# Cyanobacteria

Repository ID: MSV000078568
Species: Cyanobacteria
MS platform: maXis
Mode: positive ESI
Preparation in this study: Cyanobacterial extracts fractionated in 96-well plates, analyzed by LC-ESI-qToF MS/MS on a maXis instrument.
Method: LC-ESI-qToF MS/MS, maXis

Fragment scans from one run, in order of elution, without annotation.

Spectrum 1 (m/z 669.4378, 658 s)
158.965 | 91,
226.950 | 160,
362.927 | 299,
427.169 | 95,
430.910 | 108,
445.177 | 113,
557.298 | 360,
558.308 | 296,
605.408 | 133,
669.442 | 999

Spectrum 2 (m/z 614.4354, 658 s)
158.968 | 45,
226.951 | 74,
245.156 | 46,
390.187 | 91,
502.314 | 158,
503.316 | 117,
587.410 | 51,
611.421 | 71,
611.906 | 47,
614.436 | 999

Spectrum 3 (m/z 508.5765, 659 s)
226.952 | 62,
256.245 | 61,
322.217 | 65,
348.821 | 63,
374.880 | 59,
397.234 | 103,
469.334 | 65,
495.315 | 61,
506.558 | 69,
508.580 | 999

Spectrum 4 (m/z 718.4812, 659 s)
182.082 | 127,
226.950 | 425,
320.150 | 131,
442.880 | 140,
446.325 | 131,
506.341 | 212,
524.356 | 133,
659.467 | 123,
716.453 | 172,
718.484 | 999

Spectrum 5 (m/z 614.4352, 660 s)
177.122 | 13,
372.174 | 27,
390.189 | 61,
391.190 | 22,
502.311 | 157,
503.319 | 51,
504.310 | 14,
558.376 | 19,
611.422 | 17,
614.437 | 999

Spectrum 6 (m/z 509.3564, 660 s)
98.103 | 88,
226.950 | 166,
256.261 | 102,
256.301 | 137,
371.163 | 114,
397.238 | 83,
470.337 | 106,
506.554 | 102,
507.008 | 102,
509.357 | 999

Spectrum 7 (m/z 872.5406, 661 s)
226.949 | 519,
362.920 | 199,
430.911 | 169,
498.895 | 135,
566.880 | 160,
614.431 | 144,
669.431 | 315,
670.425 | 180,
737.419 | 150,
872.549 | 999

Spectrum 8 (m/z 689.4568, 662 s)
226.950 | 206,
235.132 | 149,
263.127 | 146,
309.265 | 107,
566.900 | 125,
577.334 | 125,
686.461 | 188,
687.468 | 136,
687.531 | 222,
689.458 | 999

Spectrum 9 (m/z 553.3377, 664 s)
226.948 | 65,
385.157 | 59,
441.214 | 105,
442.224 | 96,
497.278 | 999,
498.280 | 368,
499.279 | 87,
550.628 | 94,
551.466 | 75,
553.343 | 95

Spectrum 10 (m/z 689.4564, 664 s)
158.962 | 101,
206.094 | 100,
251.088 | 197,
263.127 | 112,
309.133 | 101,
516.333 | 125,
575.333 | 103,
577.338 | 167,
620.439 | 113,
689.461 | 999

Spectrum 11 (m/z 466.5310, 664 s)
179.072 | 65,
207.953 | 59,
226.950 | 142,
242.280 | 114,
265.961 | 58,
458.437 | 80,
463.419 | 73,
464.362 | 73,
464.519 | 70,
466.535 | 999

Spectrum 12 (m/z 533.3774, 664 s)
161.126 | 87,
226.949 | 453,
253.054 | 85,
468.786 | 102,
469.323 | 115,
527.858 | 92,
530.521 | 198,
531.373 | 239,
531.429 | 132,
533.380 | 999

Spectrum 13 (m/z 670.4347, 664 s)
158.965 | 525,
226.951 | 778,
362.921 | 525,
363.913 | 322,
430.911 | 364,
445.182 | 341,
539.294 | 364,
557.304 | 999,
558.309 | 391,
667.978 | 474

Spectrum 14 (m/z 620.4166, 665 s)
78.937 | 197,
220.852 | 201,
253.072 | 193,
271.077 | 265,
311.296 | 386,
352.896 | 280,
507.289 | 204,
617.420 | 242,
618.424 | 250,
620.422 | 999

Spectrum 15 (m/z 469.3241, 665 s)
135.078 | 77,
200.947 | 66,
226.161 | 69,
226.959 | 135,
241.108 | 66,
243.292 | 81,
466.533 | 999,
466.823 | 84,
467.359 | 125,
467.536 | 385

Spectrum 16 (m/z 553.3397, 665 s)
203.041 | 104,
255.288 | 110,
284.297 | 112,
423.879 | 104,
441.330 | 96,
497.281 | 999,
498.282 | 217,
499.280 | 163,
534.888 | 108,
550.607 | 153

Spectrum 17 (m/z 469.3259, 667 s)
171.007 | 45,
226.958 | 51,
279.831 | 43,
329.163 | 43,
389.324 | 45,
466.316 | 47,
466.536 | 394,
467.291 | 80,
467.538 | 307,
469.326 | 999

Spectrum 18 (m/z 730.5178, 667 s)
158.964 | 249,
226.951 | 583,
362.921 | 277,
430.918 | 289,
449.217 | 344,
561.335 | 568,
618.401 | 291,
673.458 | 354,
674.468 | 396,
730.519 | 999

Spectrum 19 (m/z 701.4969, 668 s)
158.964 | 182,
226.952 | 389,
256.134 | 118,
274.144 | 127,
362.931 | 159,
430.915 | 344,
498.900 | 135,
588.349 | 108,
589.374 | 129,
701.501 | 999

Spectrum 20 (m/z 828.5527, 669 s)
226.952 | 445,
362.917 | 184,
420.929 | 111,
426.147 | 124,
768.535 | 137,
825.631 | 140,
825.687 | 111,
826.546 | 120,
826.644 | 140,
828.560 | 999

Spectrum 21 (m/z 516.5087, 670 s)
174.936 | 244,
181.050 | 234,
199.067 | 271,
226.950 | 643,
233.195 | 266,
243.947 | 521,
329.208 | 340,
396.774 | 255,
407.239 | 388,
516.512 | 999

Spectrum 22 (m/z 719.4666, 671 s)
226.952 | 220,
265.068 | 135,
267.096 | 105,
412.255 | 115,
607.348 | 220,
663.395 | 147,
716.482 | 164,
716.518 | 139,
717.532 | 125,
719.471 | 999

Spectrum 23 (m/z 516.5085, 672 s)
226.947 | 724,
234.222 | 348,
243.871 | 264,
243.945 | 398,
252.879 | 275,
295.108 | 398,
311.122 | 269,
379.936 | 269,
408.238 | 500,
516.507 | 999

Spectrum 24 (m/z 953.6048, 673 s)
226.952 | 337,
362.929 | 154,
388.836 | 124,
498.900 | 152,
509.365 | 231,
510.364 | 173,
565.283 | 130,
593.281 | 124,
719.876 | 108,
953.614 | 999

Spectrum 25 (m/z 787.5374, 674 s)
159.005 | 247,
323.240 | 388,
352.981 | 237,
407.314 | 227,
435.389 | 227,
594.563 | 274,
719.651 | 297,
727.692 | 999,
728.704 | 331,
785.813 | 264

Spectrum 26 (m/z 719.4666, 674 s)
159.005 | 352,
221.140 | 344,
227.006 | 413,
265.132 | 295,
267.150 | 512,
431.015 | 323,
496.743 | 311,
533.402 | 319,
607.489 | 999,
609.505 | 397

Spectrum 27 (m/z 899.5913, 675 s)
227.005 | 357,
331.195 | 235,
494.686 | 313,
499.020 | 242,
730.632 | 269,
787.691 | 229,
825.726 | 299,
839.778 | 380,
885.757 | 999,
897.790 | 272

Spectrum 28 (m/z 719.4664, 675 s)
174.980 | 215,
227.004 | 452,
239.150 | 277,
267.148 | 751,
336.303 | 266,
549.469 | 248,
607.489 | 999,
609.506 | 310,
610.528 | 401,
661.627 | 233

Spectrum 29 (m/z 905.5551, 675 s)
227.006 | 999,
349.210 | 293,
350.213 | 233,
363.016 | 210,
826.726 | 220,
842.778 | 228,
843.785 | 214,
885.763 | 254,
902.817 | 594,
903.802 | 644

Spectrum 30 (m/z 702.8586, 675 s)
159.002 | 251,
227.007 | 999,
363.009 | 103,
431.020 | 501,
499.023 | 108,
528.459 | 122,
567.030 | 143,
641.608 | 86,
699.649 | 103,
700.645 | 405
